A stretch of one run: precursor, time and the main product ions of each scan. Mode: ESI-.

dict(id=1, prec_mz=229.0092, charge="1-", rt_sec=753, mz=np.array([229.0091]), intensity=np.array([100.0]))

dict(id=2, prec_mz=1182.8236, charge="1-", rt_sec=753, mz=np.array([155.0814,197.1297,277.0625,310.3659,703.1603]), intensity=np.array([75.5,80.1,78.2,81.4,100.0]))

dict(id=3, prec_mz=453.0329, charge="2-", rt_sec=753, mz=np.array([53.2030,61.0000,61.0029,61.2668,61.5386,66.6927,67.8759,68.1538,70.9081,104.8178,128.3230,143.0109,155.2322,213.0135,231.0268,239.0113,315.6471,453.0340]), intensity=np.array([4.7,5.7,8.5,4.6,5.3,4.7,4.5,5.2,4.8,4.9,4.7,21.9,4.9,55.9,5.6,5.5,5.0,100.0]))

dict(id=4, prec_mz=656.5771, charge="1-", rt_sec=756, mz=np.array([60.9991,61.0023,253.7187,302.1932]), intensity=np.array([100.0,69.7,47.3,75.5]))

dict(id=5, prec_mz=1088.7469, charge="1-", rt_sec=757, mz=np.array([113.0526,143.1181,155.0822,186.1243,197.1296,256.2032,315.1751,490.4745,508.3510,1088.7413]), intensity=np.array([22.9,53.8,61.5,43.2,100.0,49.9,26.1,23.2,26.2,50.7]))

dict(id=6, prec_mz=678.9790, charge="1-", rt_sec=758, mz=np.array([61.0013,124.9913,166.9917,314.9857,530.5171,678.9846]), intensity=np.array([7.7,4.2,100.0,18.6,4.8,19.5]))

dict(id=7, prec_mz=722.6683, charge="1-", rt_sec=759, mz=np.array([60.9972,83.0423,128.8708,170.1919,213.0251,223.1586,236.1850,239.9743,251.2712,510.1552,650.9402,702.5386]), intensity=np.array([100.0,43.0,47.0,39.1,38.4,39.6,41.9,43.2,40.6,41.2,41.9,46.4]))

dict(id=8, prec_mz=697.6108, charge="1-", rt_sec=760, mz=np.array([55.9185,61.9872,125.1423,152.9935,171.9458,178.1442,191.2240]), intensity=np.array([10.6,100.0,13.4,11.8,10.4,12.0,12.0]))

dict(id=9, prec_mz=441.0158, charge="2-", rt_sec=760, mz=np.array([61.0016,64.8809,78.7084,81.5985,91.5647,96.9589,99.5307,127.8173,142.8751,172.4172,216.3180,302.2334,400.9876,441.0162]), intensity=np.array([11.0,3.7,4.4,3.6,3.9,13.9,3.4,3.6,3.6,4.0,3.6,7.7,6.7,100.0]))

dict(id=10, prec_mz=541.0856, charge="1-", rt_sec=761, mz=np.array([61.0007,117.0482,195.0232,213.0137,214.0175,231.0231,257.0048,325.6906,497.0952,501.0033,521.0193]), intensity=np.array([4.2,2.3,6.9,56.7,2.2,3.3,5.3,2.0,100.0,2.1,2.7]))

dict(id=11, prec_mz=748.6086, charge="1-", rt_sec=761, mz=np.array([60.9261,61.0011,68.9947,109.0273,112.9848,256.0306,307.1428]), intensity=np.array([20.8,40.8,85.0,22.8,100.0,22.9,26.6]))

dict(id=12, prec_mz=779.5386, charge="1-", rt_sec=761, mz=np.array([61.0015,133.0285,255.2330,302.2336,342.7399,505.9018]), intensity=np.array([86.3,40.1,100.0,75.6,40.5,43.6]))

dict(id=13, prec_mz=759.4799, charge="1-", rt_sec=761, mz=np.array([60.9983,125.8730,142.8753,191.7842,266.2548,297.7253,607.2438,740.1301]), intensity=np.array([68.1,50.6,100.0,34.3,38.3,32.8,35.6,37.6]))

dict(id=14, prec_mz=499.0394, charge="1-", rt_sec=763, mz=np.array([60.9910,82.1045,161.9034,213.0145,213.8122,215.2679,245.1201,302.1954,334.0573,453.0339]), intensity=np.array([8.1,8.7,8.4,11.0,8.9,69.6,9.4,12.7,8.9,100.0]))

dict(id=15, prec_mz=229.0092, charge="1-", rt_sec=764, mz=np.array([229.0091]), intensity=np.array([100.0]))

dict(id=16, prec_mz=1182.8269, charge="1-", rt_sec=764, mz=np.array([87.0906,139.5692,166.6155,197.1291,215.7266,302.2383]), intensity=np.array([52.9,58.1,53.0,96.5,63.1,100.0]))

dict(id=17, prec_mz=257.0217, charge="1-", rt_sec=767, mz=np.array([61.0021,92.9950,109.9799,195.1749,213.0139,216.9891,217.0093,221.8429,228.9886,236.9967,247.1803,257.0208]), intensity=np.array([11.7,5.8,5.5,6.4,100.0,29.2,6.7,7.0,15.1,11.1,6.2,54.8]))

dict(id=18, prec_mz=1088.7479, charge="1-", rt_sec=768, mz=np.array([101.0711,143.1183,155.0818,157.1361,158.0094,186.1240,197.1305,256.2043,257.1609,268.1679,268.8627,299.2115,302.1881,553.4080,703.3956,880.2520,893.6144,1088.7380]), intensity=np.array([21.8,47.4,60.4,22.3,20.7,67.6,100.0,42.4,21.0,26.0,22.8,28.7,39.0,21.4,24.9,21.1,51.9,48.3]))

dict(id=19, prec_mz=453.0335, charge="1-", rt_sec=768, mz=np.array([93.0431,127.1617,143.0107,159.9076,172.1441,191.8642,213.0142,239.0131,261.1569,342.1974,378.9160,453.0346]), intensity=np.array([5.0,4.7,28.2,5.3,4.8,5.1,56.4,5.5,4.6,5.2,5.3,100.0]))

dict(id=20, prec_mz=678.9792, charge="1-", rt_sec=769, mz=np.array([166.9916,217.7847,280.2076,302.2327,314.9866,496.7902,678.9833]), intensity=np.array([100.0,3.6,3.7,4.1,18.6,4.0,11.4]))

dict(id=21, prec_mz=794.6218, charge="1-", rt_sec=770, mz=np.array([61.0019,80.0445,173.0484,219.0665,302.1907,326.6566,505.5442,779.5900]), intensity=np.array([36.8,19.1,22.5,100.0,33.1,22.3,23.7,53.7]))

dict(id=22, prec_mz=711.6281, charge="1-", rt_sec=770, mz=np.array([61.0071,61.0103,61.9872,162.8005,275.9051,302.1894,385.1688,439.8760,674.2668]), intensity=np.array([36.0,34.9,50.0,21.4,22.5,100.0,21.3,26.2,22.7]))

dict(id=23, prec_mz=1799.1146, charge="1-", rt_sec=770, mz=np.array([381.8481,447.5069,712.9981,1120.6136,1553.9432]), intensity=np.array([53.8,58.0,100.0,72.3,81.1]))

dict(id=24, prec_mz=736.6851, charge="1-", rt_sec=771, mz=np.array([60.9969,154.1187,317.1873,577.7696]), intensity=np.array([100.0,53.1,49.7,58.4]))

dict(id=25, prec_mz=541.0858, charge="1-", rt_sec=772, mz=np.array([61.0039,84.9886,131.8823,144.9647,195.0228,213.0140,214.7593,214.7846,302.1891,497.0961]), intensity=np.array([8.3,3.2,3.7,4.7,8.9,72.4,28.5,8.2,7.6,100.0]))

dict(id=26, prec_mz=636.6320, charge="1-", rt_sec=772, mz=np.array([61.0063,65.0400,226.7767,256.7723,378.3756,439.3382]), intensity=np.array([57.5,24.7,25.4,22.4,100.0,28.8]))

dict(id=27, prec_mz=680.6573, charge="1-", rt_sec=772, mz=np.array([60.9967,79.0623,100.0648,166.9919,167.9948,195.0775,259.7563,403.2744]), intensity=np.array([70.1,31.7,32.3,100.0,43.4,30.1,34.0,34.2]))

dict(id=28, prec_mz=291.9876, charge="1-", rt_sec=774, mz=np.array([61.0012,228.0250,291.9872]), intensity=np.array([3.7,100.0,93.3]))

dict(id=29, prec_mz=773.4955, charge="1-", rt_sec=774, mz=np.array([60.9963,60.9994,125.8725,142.8748,237.0583,305.1802,316.8459,377.3599,377.4134,507.6207,532.7395,702.5718]), intensity=np.array([63.6,43.2,39.6,100.0,40.1,45.4,39.2,41.2,41.5,48.2,45.8,50.1]))

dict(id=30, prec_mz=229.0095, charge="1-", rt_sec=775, mz=np.array([229.0094]), intensity=np.array([100.0]))

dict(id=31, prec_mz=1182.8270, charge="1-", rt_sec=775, mz=np.array([281.9538,302.2396,416.8752,913.2159]), intensity=np.array([59.2,100.0,65.0,68.4]))

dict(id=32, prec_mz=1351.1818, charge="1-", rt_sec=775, mz=np.array([103.9191,157.9536,225.9952,338.7405,375.3195,533.3420,1351.1655]), intensity=np.array([29.0,28.0,23.8,22.1,28.3,31.4,100.0]))

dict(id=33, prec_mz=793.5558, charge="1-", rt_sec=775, mz=np.array([61.0008,80.9738,125.0076,125.8297,134.1187,172.2005,225.9728,395.3698,757.1178]), intensity=np.array([100.0,58.4,57.9,61.5,53.0,54.8,54.9,61.2,64.6]))

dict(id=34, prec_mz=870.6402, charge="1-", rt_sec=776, mz=np.array([61.0020,101.9775,127.1211,257.0195,302.2389]), intensity=np.array([100.0,35.5,42.7,37.5,68.3]))

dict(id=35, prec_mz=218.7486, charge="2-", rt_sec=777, mz=np.array([58.8957,61.0057,67.3434,70.7972,82.5407,95.7624,97.9163,122.4083,125.4400,128.0544,132.9897,154.9919,170.9867,178.9920,190.9907,198.9811,198.9975,209.1689]), intensity=np.array([17.3,29.4,16.4,18.5,16.4,17.1,18.0,19.0,17.7,18.6,45.8,30.3,47.7,64.5,21.4,100.0,76.8,18.0]))

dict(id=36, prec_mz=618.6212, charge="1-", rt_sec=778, mz=np.array([61.0018,86.0467,138.1817,268.2642,273.1127,302.1945,618.6235]), intensity=np.array([46.1,19.2,18.9,33.5,18.6,47.2,100.0]))

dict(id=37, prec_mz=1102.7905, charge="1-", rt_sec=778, mz=np.array([78.9579,96.9684,190.8881,347.6658,657.4543]), intensity=np.array([66.1,100.0,12.8,10.9,11.2]))

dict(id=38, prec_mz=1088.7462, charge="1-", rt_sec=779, mz=np.array([94.0695,101.0713,105.0590,109.0934,143.1181,155.0820,183.1127,186.1231,197.1290,256.2022,309.9422,397.3267,523.0901,617.3140,893.6182]), intensity=np.array([27.1,29.2,28.9,22.0,79.0,99.2,38.7,31.4,100.0,55.3,26.0,29.0,28.6,23.6,31.1]))

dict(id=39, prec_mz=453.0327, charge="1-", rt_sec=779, mz=np.array([61.0067,96.9582,122.1488,143.0104,209.7896,213.0143,239.0102,366.2770,425.0252,453.0345]), intensity=np.array([9.2,6.0,5.4,30.9,5.7,53.6,8.0,6.0,5.3,100.0]))

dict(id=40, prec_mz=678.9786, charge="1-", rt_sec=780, mz=np.array([60.9998,61.0027,83.9366,84.1111,166.9918,314.9862,429.9582,553.6596,639.3124,678.9778]), intensity=np.array([7.5,4.3,3.7,4.4,100.0,13.3,4.1,4.3,4.9,16.9]))

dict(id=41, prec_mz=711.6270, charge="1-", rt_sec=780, mz=np.array([61.0068,61.9872,82.9631,149.0408,186.0390,556.6951,566.9313,612.0703,710.0129]), intensity=np.array([60.5,100.0,29.2,26.9,30.4,28.4,35.8,29.0,41.7]))

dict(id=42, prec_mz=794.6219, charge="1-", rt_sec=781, mz=np.array([60.9987,103.0845,118.0665,219.0662,245.7577,303.2315,440.1749,599.5787,779.6056]), intensity=np.array([49.4,29.0,29.4,100.0,26.9,37.8,34.1,35.0,66.1]))

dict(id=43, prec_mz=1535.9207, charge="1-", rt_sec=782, mz=np.array([107.1871,152.9950,154.2036,277.2166,279.2332,595.5368,710.1013,853.4404,885.6580,1467.9397]), intensity=np.array([5.6,23.2,5.0,26.4,100.0,5.9,7.4,8.4,6.8,12.6]))

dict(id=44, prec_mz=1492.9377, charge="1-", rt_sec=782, mz=np.array([152.9948,253.2164,279.2331,280.2356,302.2359,395.4421,448.4017,537.8365,710.0298,713.1990,1468.6469]), intensity=np.array([45.0,40.2,100.0,26.2,50.9,15.3,14.2,14.4,18.6,17.4,15.0]))

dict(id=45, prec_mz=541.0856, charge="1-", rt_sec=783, mz=np.array([61.0000,61.0030,188.0662,195.0231,213.0138,378.9069,393.4008,497.0956]), intensity=np.array([4.5,3.4,2.7,9.8,76.0,3.0,2.9,100.0]))

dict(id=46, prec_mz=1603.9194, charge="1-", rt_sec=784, mz=np.array([112.7331,127.8532,152.9948,208.1744,220.4356,277.2177,279.2342,280.2404,302.2383,399.9322,443.6191,554.9754,556.0286,710.3356,910.3653,1128.0417,1467.9271]), intensity=np.array([12.5,12.8,23.6,12.1,13.7,14.7,100.0,13.5,31.9,10.7,17.2,11.4,11.7,15.4,12.5,13.3,13.0]))

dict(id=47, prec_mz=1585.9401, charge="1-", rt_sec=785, mz=np.array([144.2823,150.6071,152.9957,195.1566,217.0258,279.2330,359.5724,415.2256,599.9677,810.8928,861.2992,1132.2106]), intensity=np.array([5.5,6.4,20.5,6.1,22.9,100.0,5.6,11.8,6.7,5.9,6.9,6.2]))

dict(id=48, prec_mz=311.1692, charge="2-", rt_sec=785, mz=np.array([51.2464,57.2514,60.7210,68.6990,87.5981,121.4818,124.0565,172.8739,183.0115,184.0195,202.9928,217.0031,220.6639,240.9896,244.9850,250.9929,290.9842,311.1692]), intensity=np.array([0.7,0.8,1.3,0.8,0.8,0.8,0.9,0.7,9.2,1.7,1.1,2.6,0.7,0.9,0.8,1.9,5.6,100.0]))

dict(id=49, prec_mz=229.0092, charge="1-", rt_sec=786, mz=np.array([229.0091]), intensity=np.array([100.0]))

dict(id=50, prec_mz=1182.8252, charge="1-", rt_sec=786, mz=np.array([124.6417,124.6544,133.6384,178.4289,184.5495,686.6706,869.5550]), intensity=np.array([82.5,71.5,80.3,83.2,84.9,84.4,100.0]))

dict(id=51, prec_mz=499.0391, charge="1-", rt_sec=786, mz=np.array([74.0750,77.9704,101.0886,213.0137,215.2727,255.0873,340.9543,453.0334]), intensity=np.array([12.2,13.1,12.9,21.9,100.0,12.5,13.7,98.8]))

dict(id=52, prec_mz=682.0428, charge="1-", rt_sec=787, mz=np.array([52.0703,61.0065,84.0588,95.0689,138.8665,138.9900,213.0142,453.0356,570.3660,682.0461]), intensity=np.array([31.7,92.5,36.5,35.6,41.1,40.7,63.7,100.0,49.9,49.9]))

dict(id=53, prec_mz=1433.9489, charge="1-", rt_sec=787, mz=np.array([99.8642,152.9946,225.9290,265.2169,279.2336,369.2710,395.3751,415.2237,433.2331,713.6359]), intensity=np.array([6.8,50.3,8.6,40.8,100.0,8.8,8.0,17.8,9.0,12.9]))

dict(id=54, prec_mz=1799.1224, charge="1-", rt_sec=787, mz=np.array([141.5235,220.7195,378.8683,713.6257]), intensity=np.array([56.7,53.2,48.1,100.0]))

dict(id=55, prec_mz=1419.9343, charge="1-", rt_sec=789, mz=np.array([128.0051,152.9953,227.2031,242.7410,253.2168,277.2173,279.2330,415.2261,432.4945,433.2378,737.4965]), intensity=np.array([7.4,60.1,10.4,8.7,46.1,20.8,100.0,13.5,9.1,12.0,10.7]))

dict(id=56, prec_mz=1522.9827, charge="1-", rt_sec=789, mz=np.array([113.0397,125.4545,152.9950,250.5954,279.2330,280.2362,302.2351,305.2479,313.7338,415.2247,433.2343,1379.1533]), intensity=np.array([6.9,6.7,57.2,6.9,100.0,26.6,13.9,19.4,6.4,19.0,14.0,6.7]))

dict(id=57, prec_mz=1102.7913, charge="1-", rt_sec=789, mz=np.array([78.9578,96.9686,195.1096,302.1900,368.4080,683.6974]), intensity=np.array([49.2,100.0,10.9,27.5,11.0,12.1]))

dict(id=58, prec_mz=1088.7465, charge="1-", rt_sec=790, mz=np.array([82.9181,101.0707,113.1105,143.1184,144.1027,155.0815,172.1091,186.1250,197.1290,256.2030,299.2080,508.3535,553.4069,572.3580,675.7723,932.6786,1088.7335]), intensity=np.array([17.0,29.0,16.3,49.0,22.8,51.4,25.8,41.9,100.0,41.4,18.2,37.1,20.2,21.2,21.0,22.2,37.0]))

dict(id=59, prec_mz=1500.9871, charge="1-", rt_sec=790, mz=np.array([105.6473,107.7899,123.5524,130.9827,131.4473,152.9952,166.6639,244.8381,279.2328,280.2374,281.2402,302.1839,359.0069,416.2261,441.1327,932.7990]), intensity=np.array([7.4,7.8,8.1,10.0,7.6,37.7,8.4,8.2,100.0,56.0,16.4,20.2,8.4,11.4,7.8,9.7]))

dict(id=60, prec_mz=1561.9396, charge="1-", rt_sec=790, mz=np.array([152.9951,206.8192,212.0177,212.3678,279.2326,302.1885,303.2330,385.6950,415.2284,711.7666,853.4438,1493.9258,1551.5388]), intensity=np.array([28.9,8.3,7.0,6.7,100.0,17.2,10.9,9.3,9.0,10.2,12.7,12.7,7.5]))

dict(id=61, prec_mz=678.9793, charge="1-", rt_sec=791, mz=np.array([61.0055,166.9918,272.8572,297.7769,302.2368,314.9865,501.9843,513.0396,678.9769]), intensity=np.array([9.5,100.0,5.3,5.4,12.7,14.2,6.3,4.7,10.3]))

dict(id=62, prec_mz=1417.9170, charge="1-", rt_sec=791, mz=np.array([125.8904,152.9947,173.0900,253.2171,254.9418,279.2333,654.6631,665.6317,710.6233,827.4199]), intensity=np.array([7.8,44.4,8.4,96.3,8.9,100.0,7.9,8.3,9.3,17.4]))

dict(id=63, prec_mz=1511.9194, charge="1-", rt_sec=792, mz=np.array([104.8877,117.0782,152.9946,196.7634,209.4415,253.2166,279.2330,280.2368,318.1911,353.8375,415.2241,710.6542,710.7860,827.4036,1443.9058]), intensity=np.array([4.7,4.9,19.9,4.8,5.3,20.3,100.0,7.9,4.8,4.9,16.4,6.2,7.6,6.6,13.2]))

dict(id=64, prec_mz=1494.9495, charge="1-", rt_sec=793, mz=np.array([152.9950,254.9432,279.2329,280.2365,303.2318,304.2368,310.9705,415.2246,416.2309,853.4339,854.4382,877.4470,878.4429,1229.3160,1494.9653]), intensity=np.array([26.6,5.2,100.0,24.9,9.9,2.3,2.7,11.2,3.8,3.8,4.0,3.3,4.4,2.1,10.5]))

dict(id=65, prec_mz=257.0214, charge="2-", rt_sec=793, mz=np.array([61.0078,74.4072,88.3493,92.9949,98.0985,108.6362,149.0000,153.0968,178.6608,190.9913,193.3020,213.0140,216.9895,221.8417,228.9888,236.9970]), intensity=np.array([12.9,6.9,5.7,6.4,6.6,6.0,5.9,5.9,6.9,7.5,5.9,100.0,21.5,22.2,10.1,15.0]))

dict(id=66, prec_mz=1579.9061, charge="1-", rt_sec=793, mz=np.array([110.9386,152.9956,249.6131,253.2171,261.4463,262.9969,279.2324,302.2431,336.3854,568.0537,595.9141,711.7800,827.4246,1364.6880,1443.9354]), intensity=np.array([9.0,20.9,8.4,29.0,9.0,9.3,100.0,18.5,10.3,8.7,8.9,10.3,14.5,10.5,19.4]))

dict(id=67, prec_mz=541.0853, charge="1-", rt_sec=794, mz=np.array([59.0416,61.0065,61.0096,119.8747,195.0235,213.0142,257.0043,366.3322,497.0948]), intensity=np.array([2.8,6.6,3.5,2.9,10.8,76.7,4.3,3.8,100.0]))

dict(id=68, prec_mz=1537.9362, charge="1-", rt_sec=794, mz=np.array([152.9950,219.2749,239.3382,254.9453,279.2331,302.1891,415.2258,709.8323,853.4377,1091.0480,1143.5350,1340.8058,1469.9470,1506.6431,1526.7372]), intensity=np.array([15.1,2.3,2.3,4.5,100.0,5.6,9.9,3.1,12.5,2.5,2.1,2.4,11.2,3.1,2.7]))

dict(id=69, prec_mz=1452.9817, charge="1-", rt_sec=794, mz=np.array([152.9953,153.9987,154.9998,279.2329,280.2363,281.2387,282.2427,302.2370,415.2247,416.2298,417.2307,434.2387,435.2408,477.4615,588.7236,696.4525,710.3138,1432.6385]), intensity=np.array([45.2,5.4,7.8,91.6,100.0,32.0,11.3,15.6,8.3,16.4,11.4,4.6,6.4,4.5,5.4,6.0,8.0,4.5]))

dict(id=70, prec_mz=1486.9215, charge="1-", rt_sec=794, mz=np.array([113.8834,133.8491,152.9948,175.0756,279.2330,280.2367,415.2227,416.2299,446.1594,710.3478,1042.9181,1486.9272]), intensity=np.array([2.9,2.8,23.4,2.9,100.0,24.5,14.9,5.2,2.8,6.1,3.3,6.2]))

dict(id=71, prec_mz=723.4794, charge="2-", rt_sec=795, mz=np.array([152.9951,279.2330,280.2356,415.2256]), intensity=np.array([11.0,100.0,7.6,5.7]))

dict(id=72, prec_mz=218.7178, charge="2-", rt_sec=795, mz=np.array([60.7223,66.5489,67.9729,72.3275,88.3763,127.0259,154.9928,170.9874,178.9926,191.7741,198.9817,198.9992,217.0094,217.0338]), intensity=np.array([26.5,22.5,19.1,23.3,19.3,21.3,36.2,46.4,61.6,24.6,100.0,94.9,46.9,38.8]))

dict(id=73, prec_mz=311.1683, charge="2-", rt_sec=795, mz=np.array([61.0064,66.3971,68.2546,76.4405,82.9672,91.3924,93.7010,95.3213,98.9551,183.0114,184.0179,240.9895,250.9944,270.9979,290.9831,291.9949,311.1688,325.3284]), intensity=np.array([1.8,0.9,0.7,0.9,0.8,0.8,0.8,1.0,1.4,8.6,1.1,1.9,2.2,0.8,6.4,0.8,100.0,1.1]))

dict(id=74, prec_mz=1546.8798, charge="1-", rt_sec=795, mz=np.array([113.4700,125.6378,152.9963,215.5598,215.5863,279.2324,298.4474,304.8917,342.9059,360.9181,623.1472,1546.8936]), intensity=np.array([16.9,18.0,20.2,59.7,58.9,100.0,20.0,54.4,27.2,35.9,73.3,19.6]))

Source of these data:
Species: Mus musculus
Acquired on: Thermo Q Exactive HF-X Orbitrap
Preparation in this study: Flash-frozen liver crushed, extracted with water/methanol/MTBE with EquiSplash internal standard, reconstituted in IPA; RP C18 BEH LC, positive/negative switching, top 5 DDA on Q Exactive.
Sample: strain: C57BL/6J; method: reversed phase C18 lipidomics, positive/negative switching; material: liver; extract: water/methanol/MTBE liquid-liquid partition; genotype: p53 K316P mutant
Study: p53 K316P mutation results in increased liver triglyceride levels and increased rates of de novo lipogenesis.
